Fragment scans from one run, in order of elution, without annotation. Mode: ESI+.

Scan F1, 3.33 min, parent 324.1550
strong (>30%): 130.051 149.097 208.130 225.131 266.143
medium (5-30%): 83.089 102.061 105.069 114.103 120.083 122.100 123.081 123.091 137.072 148.102 157.106 160.112 164.112 175.072 175.116 177.101 178.122 185.097 212.127 218.158 240.151 242.126 267.166 267.178 278.160 278.180 306.117 306.208 307.177 307.219 324.157

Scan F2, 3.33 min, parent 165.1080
strong (>30%): 83.062
medium (5-30%): 106.070 107.073 120.082 120.090 121.087
weak (<5%): 55.056 56.052 80.006 83.086 84.053 84.060 84.066 91.052 91.059 95.083 96.068 106.064 107.055 108.083 109.080 120.078 121.095 122.078 122.102 123.057 123.067 123.092 139.061 140.057 146.066 148.079 148.113 149.083 150.064 163.062

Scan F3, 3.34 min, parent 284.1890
strong (>30%): 95.054 112.111 112.120 115.078 119.085 121.103
medium (5-30%): 70.070 81.072 83.034 97.065 100.077 107.087 109.065 111.099 123.084 134.072 134.089 135.105 136.092 137.099 142.121 145.092 151.079 155.109 160.988 160.996 166.123 167.093 167.116 170.090 183.165 186.104 186.123 192.172 208.175 266.214

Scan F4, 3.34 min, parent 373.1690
strong (>30%): 139.076 139.086 177.099 314.180 373.171
medium (5-30%): 55.059 84.045 97.066 102.054 102.063 114.053 114.059 119.059 119.090 123.081 125.095 134.096 135.079 136.092 140.083 144.075 145.060 149.107 150.104 151.082 155.074 162.089 165.094 179.121 195.110 233.130 281.144 314.158 355.169 355.193 356.192

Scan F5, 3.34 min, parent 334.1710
strong (>30%): 96.045 97.081 102.062 114.055 120.083 121.093 122.094 122.100 123.084 124.076 133.067 134.100 143.078 145.095 147.084 148.116 160.116 162.096 164.109 173.047 175.137 177.092 183.050 190.123 218.119 236.145 258.153 260.109 276.165 280.187 316.182 316.196 317.159 317.185 318.208 334.173

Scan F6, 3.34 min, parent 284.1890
strong (>30%): 112.111 115.075
medium (5-30%): 82.066 83.086 94.067 96.079 97.069 98.056 112.123 113.059 114.050 115.082 120.088 123.081 124.073 124.080 136.084 137.097 139.079 153.057 155.078 156.084 160.991 172.117 174.997 184.142 186.126 209.132 223.219 225.079 225.127 226.145 240.162 248.209 266.212 267.169

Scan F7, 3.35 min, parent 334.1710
strong (>30%): 122.096 246.156 316.194 317.204
medium (5-30%): 77.043 101.076 109.069 114.006 120.081 122.103 123.086 136.080 143.085 157.085 158.097 160.075 160.107 160.118 162.095 165.096 175.114 187.110 190.119 191.091 212.146 214.143 226.163 230.153 274.173 276.158 288.163 290.139 298.184 316.217 318.158 318.222

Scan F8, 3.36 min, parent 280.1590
strong (>30%): 190.159 191.166
medium (5-30%): 108.082 109.089 110.097 180.103 198.114 234.185
weak (<5%): 83.091 93.069 109.074 110.104 121.069 121.087 121.098 122.096 123.086 124.118 131.087 134.096 136.079 138.090 147.089 148.110 152.108 176.107 177.114 192.168 192.179 199.111 202.050 206.119 220.135 262.147 262.180 280.159

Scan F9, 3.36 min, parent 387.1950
strong (>30%): 160.071 177.099 193.123 211.136
medium (5-30%): 68.053 76.051 76.057 81.036 83.087 95.051 96.055 97.071 107.083 111.083 118.048 118.056 123.080 144.069 147.077 147.116 149.103 151.076 153.095 157.101 159.084 173.130 175.114 187.120 189.088 194.123 195.106 225.098 256.141 286.172 328.186 370.222

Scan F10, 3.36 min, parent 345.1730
strong (>30%): 121.102 226.143
medium (5-30%): 89.060 93.070 95.089 97.066 98.062 105.073 107.087 111.045 111.081 111.091 112.079 113.059 115.075 120.069 122.096 122.104 123.080 124.080 125.062 134.102 135.080 137.101 138.096 147.119 149.095 149.102 155.109 184.094 184.105 190.124 202.108 208.130 217.117 244.127

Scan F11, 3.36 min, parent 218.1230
strong (>30%): 121.089 134.096 160.114
medium (5-30%): 94.067 119.085 120.082 122.103 123.101 133.075 141.076 144.082 145.091 146.090 146.106 148.121 158.098 159.108 160.083 161.108 164.069 172.113 173.116 174.124 174.133 175.091 175.134 176.101 176.127 176.135 176.146 176.153 177.146 185.115 198.130 201.137 202.122

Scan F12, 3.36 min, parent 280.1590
strong (>30%): 190.160 191.167
medium (5-30%): 108.082 198.116
weak (<5%): 109.073 109.086 109.098 110.096 112.114 123.081 134.098 135.094 148.112 152.106 152.116 162.094 166.157 175.131 176.143 180.102 181.099 192.173 201.050 202.049 206.120 209.167 216.141 220.129 234.153 234.189 235.189 244.170 262.148 262.180 263.175

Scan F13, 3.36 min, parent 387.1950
strong (>30%): 160.072 160.083 177.100 193.123
medium (5-30%): 76.051 95.049 98.060 109.064 110.076 111.080 112.081 114.055 114.072 118.049 123.089 131.086 131.095 135.079 145.060 145.068 147.079 152.110 153.099 158.104 161.067 161.079 161.100 175.111 189.093 194.122 195.101 195.113 211.129 286.183 288.172 369.213

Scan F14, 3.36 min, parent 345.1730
strong (>30%): 97.065 121.102 149.097 184.100 226.146
medium (5-30%): 91.056 93.069 95.082 102.056 105.073 107.085 107.091 108.088 109.066 109.100 111.043 111.081 116.072 120.064 122.095 123.087 123.118 125.062 125.095 131.084 132.093 134.094 138.096 148.121 155.106 156.108 167.102 202.108 208.134 217.123 244.124

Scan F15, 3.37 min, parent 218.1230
strong (>30%): 121.090 145.088 160.113 161.120 174.129 176.143
medium (5-30%): 105.074 109.074 115.058 120.078 120.087 130.079 132.075 134.071 134.088 141.072 146.095 147.087 147.094 158.092 158.099 159.103 159.113 161.093 161.106 162.128 162.135 172.117 174.104 175.080 175.129 177.142 184.112 185.123 200.137 200.156

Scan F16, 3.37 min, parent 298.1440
strong (>30%): 165.137 281.151
medium (5-30%): 81.044 97.065 109.068 109.080 112.111 125.065 139.076 155.067 160.065 165.149 166.146 169.085 183.152 195.097 198.120 209.159 209.168 211.128 252.162 252.183 253.145 253.159 254.188 263.140 280.163 280.182 281.128 282.154
weak (<5%): 79.055 95.063 110.062 114.055 153.092 185.101

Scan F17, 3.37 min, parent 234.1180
strong (>30%): 122.095 146.097 152.073 152.109 159.104 160.111 161.107 175.126 176.114 188.143
medium (5-30%): 93.076 105.067 106.065 108.084 108.090 109.072 120.080 121.087 128.062 130.091 133.085 134.101 136.076 136.085 137.089 144.086 148.111 160.103 164.076 174.128 175.142 176.106 177.081 189.138 190.093 216.142

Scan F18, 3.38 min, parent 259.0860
strong (>30%): 155.111 201.117
medium (5-30%): 67.061 106.069 116.077 120.088 121.090 122.081 122.095 125.074 130.070 131.087 135.064 136.079 136.930 146.095 148.110 149.087 155.101 159.108 164.070 176.111 178.079 178.089 186.133 199.125 200.110 201.108 203.142 204.095 204.153 213.104 214.130 214.158 232.175 242.153

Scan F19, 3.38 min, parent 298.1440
strong (>30%): 165.140 209.168 281.153
medium (5-30%): 81.044 91.066 96.089 97.063 107.062 109.074 112.078 112.110 112.118 112.998 113.061 119.091 121.099 123.081 137.094 148.078 149.093 162.093 169.090 174.109 181.056 192.108 210.177 252.168 253.144 253.156 254.120 254.187 263.141 280.166 281.203 282.152 295.163

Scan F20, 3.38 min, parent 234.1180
strong (>30%): 94.066 105.072 106.064 108.085 121.088 121.094 122.103 134.097 136.077 145.086 146.096 152.068 152.105 152.114 158.096 159.102 159.111 160.111 161.108 172.117 175.123 176.103 176.112 176.147 188.137 188.147 189.143 198.129 216.142
medium (5-30%): 121.075 130.069 137.055 147.090 153.099 178.085 192.138

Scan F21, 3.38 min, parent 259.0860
strong (>30%): 155.108 156.143 201.114
medium (5-30%): 114.102 119.084 120.090 121.089 132.079 132.087 134.059 134.073 134.094 134.103 136.077 143.078 146.097 147.082 149.087 149.122 159.074 160.110 160.120 161.108 172.108 172.118 174.132 175.094 178.090 186.093 188.094 200.145 201.145 213.151 214.153 242.148 242.162

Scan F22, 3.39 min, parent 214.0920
strong (>30%): 198.092 199.100
medium (5-30%): 106.067 200.103
weak (<5%): 80.053 95.093 105.072 111.046 116.045 120.084 131.076 168.072 168.084 169.078 172.110 186.078

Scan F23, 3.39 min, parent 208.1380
strong (>30%): 109.078
medium (5-30%): 81.046 81.072 84.962 94.083 105.072 106.074 107.085 108.078 109.041 109.067 120.076 120.084 121.086 126.091 127.082 127.089 127.095 130.074 132.080 133.082 133.094 134.096 135.103 147.092 148.084 149.114 150.098 151.064 151.084 152.106 162.090 164.073 180.086 181.109 190.170

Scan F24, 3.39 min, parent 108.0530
strong (>30%): 65.040 92.049 93.058 106.065
medium (5-30%): 66.049 67.050 77.037 77.044 79.053 79.059 80.049 80.058 81.075 94.061 106.074
weak (<5%): 67.039 68.048 91.054 94.038

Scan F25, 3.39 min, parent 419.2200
strong (>30%): 387.224
medium (5-30%): 96.054 109.112 128.085 133.066 135.079 160.070 177.101 231.123 232.145 286.176 318.193 376.095 388.227 401.213 402.187 402.208 419.226
weak (<5%): 55.057 110.099 116.083 118.053 118.058 137.070 144.066 159.083 176.093 178.098 193.121 211.129 211.140 212.133 316.063 318.212 401.254 403.194

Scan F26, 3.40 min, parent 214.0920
strong (>30%): 198.092 199.099
medium (5-30%): 106.068 200.101
weak (<5%): 105.060 107.050 109.099 111.041 111.047 117.068 120.080 137.099 154.086 156.081 160.080 169.070 169.079 169.098 170.090 171.103 182.094 184.109 214.088

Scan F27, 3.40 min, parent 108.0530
strong (>30%): 65.038 92.052 93.055 93.061 106.067
medium (5-30%): 77.039 79.051 79.055 80.051 89.041 94.066 106.060
weak (<5%): 58.067 63.027 66.045 66.051 67.039 67.046 67.055 78.041 79.063 80.046 80.057 81.038 81.071 82.061 82.067 91.057 94.044 106.126

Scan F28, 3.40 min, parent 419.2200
strong (>30%): 177.101 387.227
medium (5-30%): 70.069 72.046 96.057 109.102 112.085 118.053 122.104 134.098 135.076 136.116 149.100 160.069 160.076 166.124 177.090 192.144 193.120 193.128 211.138 212.129 215.153 268.165 286.176 292.195 296.268 305.156 373.233 388.234 401.248
weak (<5%): 98.098 105.074 180.144 232.141 250.147

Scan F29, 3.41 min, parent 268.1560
strong (>30%): 112.076 121.102 123.082 250.179
medium (5-30%): 70.069 79.056 83.085 94.065 97.067 99.045 107.083 107.090 108.081 109.068 109.101 112.086 112.104 112.113 113.060 120.083 122.103 135.090 138.096 149.097 150.094 151.074 163.105 163.115 170.112 192.128 192.139 197.111 210.152 221.157 222.159 224.146

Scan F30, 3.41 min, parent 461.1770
strong (>30%): 333.072 333.083
medium (5-30%): 114.054 116.073 135.081 201.126 299.199 329.164 334.081 443.197 444.171
weak (<5%): 84.048 112.079 121.109 122.095 130.054 133.060 145.068 160.077 177.087 177.097 229.138 233.146 242.780 243.132 252.142 300.110 304.192 308.162 329.151 330.160 333.185 346.267 363.124 417.162 443.260

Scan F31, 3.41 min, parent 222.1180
strong (>30%): 95.060 106.065 107.071 123.093 162.128 176.144
medium (5-30%): 77.038 77.043 79.054 91.063 94.075 95.070 107.088 108.077 112.117 118.068 120.081 121.090 121.096 131.086 132.084 133.086 134.088 135.086 135.107 138.090 140.070 146.094 147.114 148.073 148.092 160.111 177.142 177.157 204.138 208.119

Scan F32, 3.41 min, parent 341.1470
strong (>30%): 70.065 82.065 85.065 95.087 97.073 99.044 103.039 103.045 104.106 109.068 111.043 112.112 114.058 123.081 135.079 137.102 139.079 150.090 153.094 162.130 165.100 175.120 177.103 180.106 182.158 183.102 198.108 210.110 223.108 224.117 234.126 241.130 279.176 295.169 297.153 323.182

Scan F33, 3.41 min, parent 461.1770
strong (>30%): 333.080
medium (5-30%): 114.058 147.084 329.154 334.081
weak (<5%): 98.096 132.102 133.069 137.097 145.055 151.054 173.128 175.080 200.189 201.041 201.127 203.104 206.124 218.145 223.081 229.119 232.054 240.138 243.129 243.139 329.167 335.097 350.239 403.135 403.221 425.224 440.748 443.239 444.201 444.218 444.238

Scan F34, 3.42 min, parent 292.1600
strong (>30%): 108.081 210.114 246.185 274.182
medium (5-30%): 120.081 121.089 122.095 123.081 134.097 135.106 136.078 146.097 148.112 149.114 150.094 158.096 160.111 160.120 162.088 162.130 164.110 174.127 175.087 176.107 186.128 186.136 191.121 192.108 204.180 232.167 234.143 234.156 247.190 256.167 275.177 275.189

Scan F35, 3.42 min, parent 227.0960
strong (>30%): 123.082 135.084 143.084 145.105 159.102 181.078
medium (5-30%): 79.052 79.056 86.101 91.054 95.047 95.083 95.088 97.037 103.053 107.089 108.085 109.068 122.097 127.058 128.082 129.068 134.093 137.094 139.126 149.098 150.097 153.068 160.107 170.102 182.075 199.141 200.076 200.109 200.151 212.115

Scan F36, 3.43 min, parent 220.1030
strong (>30%): 134.097 160.114 162.092 178.123
medium (5-30%): 91.055 108.083 120.082 122.098 135.105 136.079 138.093 145.088 145.094 146.095 148.076 148.084 161.112 162.101 163.096 176.108 179.125
weak (<5%): 93.065 121.089 122.063 130.065 132.086 136.108 136.114 137.083 139.084 144.083 146.115 159.105 174.093 174.127 179.136

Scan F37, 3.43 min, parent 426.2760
strong (>30%): 100.114 114.056 120.085 130.054 142.052 144.063 150.103 171.114 177.093 184.073 189.091 198.120 219.142 236.135 338.171 366.180
medium (5-30%): 96.049 126.055 144.083 145.052 174.096 182.126 184.066 195.079 197.091 212.136 214.113 220.123 263.145 279.148 297.163 326.226 365.265 367.213 409.212 409.240

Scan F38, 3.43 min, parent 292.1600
strong (>30%): 108.081 121.089 210.113 246.187 274.183
medium (5-30%): 109.077 112.118 122.096 122.103 123.086 134.097 135.106 136.083 146.097 148.114 150.092 152.106 159.107 160.112 162.129 164.112 174.131 176.105 178.126 186.128 192.103 204.149 204.173 210.104 211.110 228.176 228.187 232.170 247.187 256.172 275.179

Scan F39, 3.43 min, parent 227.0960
strong (>30%): 88.043 91.059 95.083 95.096 98.070 105.069 108.086 111.086 112.108 112.117 116.039 119.089 121.081 123.082 125.024 128.076 141.067 146.063 146.103 148.108 152.987 154.074 158.098 168.143 169.088 181.081 183.090 184.113 195.105 199.135 200.106 212.108 212.119 212.133 213.112
medium (5-30%): 182.118

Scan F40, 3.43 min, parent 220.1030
strong (>30%): 162.091 178.123
medium (5-30%): 108.081 134.097 134.105 135.107 136.079 136.114 145.092 148.076 148.084 160.114 162.099 163.096 174.126 179.126
weak (<5%): 92.064 105.075 107.080 109.084 115.058 120.078 120.085 121.089 122.101 131.085 137.092 138.093 146.095 148.117 149.112 158.095 161.114 162.127 174.090 202.126

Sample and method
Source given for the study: cover crops
Preparation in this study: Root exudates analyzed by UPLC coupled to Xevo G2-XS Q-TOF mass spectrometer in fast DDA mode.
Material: root exudate
Dataset: CoverCrop RootExudates LCMS/MS DDA
Accession: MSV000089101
